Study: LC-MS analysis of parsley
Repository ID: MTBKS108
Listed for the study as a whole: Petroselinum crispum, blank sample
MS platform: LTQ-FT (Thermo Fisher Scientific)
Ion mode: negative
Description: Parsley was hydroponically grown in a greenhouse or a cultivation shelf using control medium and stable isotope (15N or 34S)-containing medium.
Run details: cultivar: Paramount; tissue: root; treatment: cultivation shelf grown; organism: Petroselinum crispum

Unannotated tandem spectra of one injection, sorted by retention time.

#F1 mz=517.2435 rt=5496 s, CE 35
(281.3538 : 12.1)
(316.1738 : 14.6)
(329.2919 : 35.1)
(432.8777 : 19.3)
(462.4542 : 17.3)
(463.3799 : 87.5)
(470.8823 : 44.0)
(473.7953 : 41.8)
(475.6517 : 16.6)
(480.8443 : 12.4)
(481.5493 : 22.4)
(487.5462 : 17.7)
(499.3641 : 100.0)
(502.5095 : 20.2)

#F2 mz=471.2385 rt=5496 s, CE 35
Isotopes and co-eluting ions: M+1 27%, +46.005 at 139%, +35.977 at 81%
(261.2937 : 5.9)
(269.2721 : 7.0)
(295.2401 : 100.0)
(311.2307 : 50.5)
(391.4019 : 5.6)
(407.3120 : 8.7)
(409.2699 : 34.1)
(424.8883 : 11.7)
(426.2531 : 18.9)
(427.2695 : 29.7)
(435.1778 : 9.0)
(452.3745 : 5.7)
(453.3410 : 23.6)
(457.4086 : 5.3)

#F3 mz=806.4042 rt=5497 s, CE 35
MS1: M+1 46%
(306.1556 : 25.7)
(385.8242 : 11.6)
(555.2054 : 9.4)
(665.9001 : 15.7)
(698.1984 : 9.9)
(710.6273 : 17.2)
(722.2508 : 10.5)
(728.4251 : 25.4)
(744.3893 : 9.5)
(759.4409 : 100.0)
(760.4816 : 37.8)
(762.4181 : 71.4)
(788.1954 : 56.1)
(788.9231 : 10.4)

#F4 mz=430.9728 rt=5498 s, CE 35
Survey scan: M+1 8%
(169.0372 : 93.6)
(219.0784 : 3.7)
(231.0621 : 14.6)
(281.0892 : 100.0)
(282.0457 : 3.8)
(326.9228 : 2.3)
(359.2567 : 2.3)
(412.3291 : 4.6)
(413.2542 : 5.8)
(414.0629 : 2.9)
(415.3131 : 2.7)

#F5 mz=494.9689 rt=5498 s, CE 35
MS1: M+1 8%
(255.2419 : 7.2)
(431.0479 : 100.0)

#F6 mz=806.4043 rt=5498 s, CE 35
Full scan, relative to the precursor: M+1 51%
(236.1919 : 8.6)
(254.0539 : 6.8)
(306.1235 : 22.3)
(653.5579 : 6.6)
(685.5359 : 9.5)
(690.5362 : 7.5)
(704.5305 : 8.5)
(713.5554 : 7.5)
(728.5947 : 27.1)
(759.3226 : 100.0)
(760.2964 : 15.1)
(762.4299 : 66.6)
(777.6104 : 6.5)
(788.3907 : 27.7)

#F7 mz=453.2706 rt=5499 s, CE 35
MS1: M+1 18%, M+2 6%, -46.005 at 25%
(407.3573 : 100.0)
(435.1440 : 6.8)

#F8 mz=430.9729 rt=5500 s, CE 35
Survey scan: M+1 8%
(169.0030 : 71.2)
(169.9201 : 2.5)
(219.0422 : 6.3)
(231.0364 : 8.7)
(269.1819 : 3.0)
(280.9661 : 100.0)
(282.1119 : 7.7)
(339.2551 : 2.5)
(385.3192 : 2.1)
(386.2261 : 2.1)
(387.3605 : 2.0)
(412.8758 : 8.1)

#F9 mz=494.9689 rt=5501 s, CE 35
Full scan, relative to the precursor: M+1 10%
(255.2316 : 4.9)
(431.0097 : 100.0)

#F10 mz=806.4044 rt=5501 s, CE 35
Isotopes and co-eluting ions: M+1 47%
(306.1552 : 18.4)
(572.6131 : 6.3)
(661.7501 : 6.2)
(710.9597 : 9.6)
(728.5324 : 23.9)
(731.6979 : 6.4)
(744.4721 : 7.3)
(754.4012 : 7.4)
(759.4938 : 100.0)
(760.5988 : 31.4)
(762.3558 : 54.9)
(763.0000 : 5.9)
(769.8947 : 5.8)
(788.5099 : 30.0)

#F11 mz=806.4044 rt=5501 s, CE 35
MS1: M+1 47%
(306.0785 : 41.8)
(426.2369 : 22.5)
(625.7784 : 28.4)
(678.2178 : 20.9)
(681.2648 : 24.7)
(709.2899 : 23.7)
(729.6837 : 40.7)
(760.5276 : 93.5)
(761.5107 : 38.6)
(762.2859 : 21.1)
(763.6978 : 45.9)
(788.4647 : 26.1)
(789.0856 : 36.1)
(789.7006 : 100.0)

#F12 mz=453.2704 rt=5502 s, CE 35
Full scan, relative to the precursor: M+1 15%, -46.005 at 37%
(407.3359 : 100.0)
(435.1508 : 7.2)
